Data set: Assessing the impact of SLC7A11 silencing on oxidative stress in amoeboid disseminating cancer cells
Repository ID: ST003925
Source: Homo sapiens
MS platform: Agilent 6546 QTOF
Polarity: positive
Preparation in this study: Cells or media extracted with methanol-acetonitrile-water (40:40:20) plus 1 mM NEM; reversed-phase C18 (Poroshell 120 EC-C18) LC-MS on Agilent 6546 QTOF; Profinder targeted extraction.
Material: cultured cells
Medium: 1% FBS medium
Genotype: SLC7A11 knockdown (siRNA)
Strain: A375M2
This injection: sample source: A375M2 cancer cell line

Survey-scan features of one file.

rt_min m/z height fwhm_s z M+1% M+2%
14.11 632.793 3.9e3 19 - - -
14.13 196.915 8.2e3 21 - - -
14.13 462.839 4.7e3 61 - - -
14.13 808.749 4.0e3 31 - - -
14.15 1022.536 3.8e3 5 - - -
14.16 396.892 6.1e3 68 - - -
14.20 247.203 3.9e3 15 - - -
14.21 394.849 5.1e3 107 - - -
14.21 390.894 4.6e3 16 - - -
14.21 295.149 4.2e3 8 - - -
14.23 447.289 1.5e4 16 1 37 -
14.25 202.215 4.7e3 5 - - -
14.25 318.276 4.0e3 19 - - -
14.26 472.790 3.9e3 54 - - -
14.28 289.138 6.1e3 9 - - -
14.30 490.295 4.7e3 10 - - -
14.30 257.134 3.8e3 20 - - -
14.31 136.930 8.1e3 153 - - -
14.33 235.204 5.5e3 14 - - -
14.33 348.847 4.1e3 45 - - -
14.35 518.788 4.1e3 8 - - -
14.36 536.278 7.9e3 5 - - -
14.36 514.298 7.2e3 4 - - -
14.36 424.107 6.0e3 5 - - -
14.36 478.806 4.7e3 108 - - -
14.38 453.376 1.2e4 5 1 42 -
14.38 258.880 8.7e3 219 - - -
14.38 444.354 6.4e3 6 - - -
14.40 589.449 1.3e4 6 1 37 -
14.40 626.767 5.3e3 104 - - -
14.40 416.833 3.9e3 138 - - -
14.41 360.272 6.0e3 5 - - -
14.43 235.129 4.9e3 14 - - -
14.43 519.320 3.9e3 21 - - -
14.45 345.309 5.7e3 4 - - -
14.45 355.329 3.9e3 5 - - -
14.46 467.392 4.0e3 4 - - -
14.51 332.597 9.0e3 5 2 45 -
14.51 481.167 4.1e3 5 - - -
14.51 862.130 4.0e3 6 - - -
